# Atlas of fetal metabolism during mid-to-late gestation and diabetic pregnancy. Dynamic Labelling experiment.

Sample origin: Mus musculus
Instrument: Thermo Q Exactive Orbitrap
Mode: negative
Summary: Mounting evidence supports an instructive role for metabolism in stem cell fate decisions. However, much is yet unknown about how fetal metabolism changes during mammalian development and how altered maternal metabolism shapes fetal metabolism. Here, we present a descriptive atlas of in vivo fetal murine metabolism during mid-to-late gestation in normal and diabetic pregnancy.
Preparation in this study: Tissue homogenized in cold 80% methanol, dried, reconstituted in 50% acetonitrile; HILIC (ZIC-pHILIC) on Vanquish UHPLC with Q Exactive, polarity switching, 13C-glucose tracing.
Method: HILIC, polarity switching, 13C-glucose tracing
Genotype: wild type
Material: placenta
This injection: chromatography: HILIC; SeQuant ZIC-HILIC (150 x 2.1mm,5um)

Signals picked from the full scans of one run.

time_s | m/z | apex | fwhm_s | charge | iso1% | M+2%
592 | 262.962 | 4.6e5 | 13 | - | - | -
592 | 265.042 | 4.3e5 | 13 | - | - | -
592 | 187.995 | 3.6e5 | 24 | - | - | -
592 | 262.032 | 3.2e5 | 13 | - | - | -
592 | 336.999 | 2.9e5 | 13 | - | - | -
595 | 241.059 | 2.8e5 | 24 | 1 | 7 | -
599 | 254.981 | 4.3e5 | 21 | 1 | 7 | -
599 | 246.061 | 2.3e5 | 14 | - | - | -
603 | 226.941 | 3.7e5 | 17 | - | - | -
603 | 275.088 | 3.7e5 | 14 | - | - | -
603 | 303.083 | 3.4e5 | 17 | - | - | -
603 | 139.006 | 3.1e5 | 37 | - | - | -
606 | 172.957 | 6.0e5 | 31 | - | - | -
606 | 154.946 | 4.5e5 | 27 | - | - | -
609 | 146.045 | 2.6e6 | 14 | 1 | 5 | -
609 | 128.034 | 6.5e5 | 14 | 1 | 5 | -
609 | 88.987 | 4.8e5 | 10 | - | - | -
609 | 194.905 | 4.7e5 | 40 | - | - | -
609 | 190.035 | 3.6e5 | 14 | - | - | -
609 | 102.055 | 3.4e5 | 14 | - | - | -
613 | 165.039 | 5.2e5 | 17 | 1 | 5 | -
613 | 313.003 | 3.9e5 | 14 | - | - | -
620 | 88.987 | 3.4e6 | 14 | 1 | 2 | -
620 | 288.949 | 1.6e6 | 14 | - | - | -
620 | 210.971 | 7.9e5 | 14 | - | - | -
620 | 110.969 | 6.3e5 | 14 | - | - | -
620 | 200.964 | 5.1e5 | 14 | - | - | -
620 | 287.953 | 3.9e5 | 14 | - | - | -
620 | 270.939 | 3.4e5 | 14 | - | - | -
620 | 366.926 | 3.0e5 | 14 | 1 | 17 | 9
626 | 138.969 | 8.9e5 | 13 | - | - | -
626 | 166.974 | 5.7e5 | 10 | - | - | -
626 | 588.073 | 3.9e5 | 17 | - | - | -
626 | 353.003 | 2.5e5 | 13 | - | - | -
630 | 96.959 | 9.5e6 | 13 | - | - | -
630 | 94.979 | 1.9e6 | 34 | - | - | -
630 | 252.914 | 1.0e6 | 13 | - | - | -
630 | 174.936 | 9.7e5 | 13 | - | - | -
630 | 216.908 | 5.4e5 | 13 | - | - | -
630 | 118.941 | 5.0e5 | 16 | - | - | -
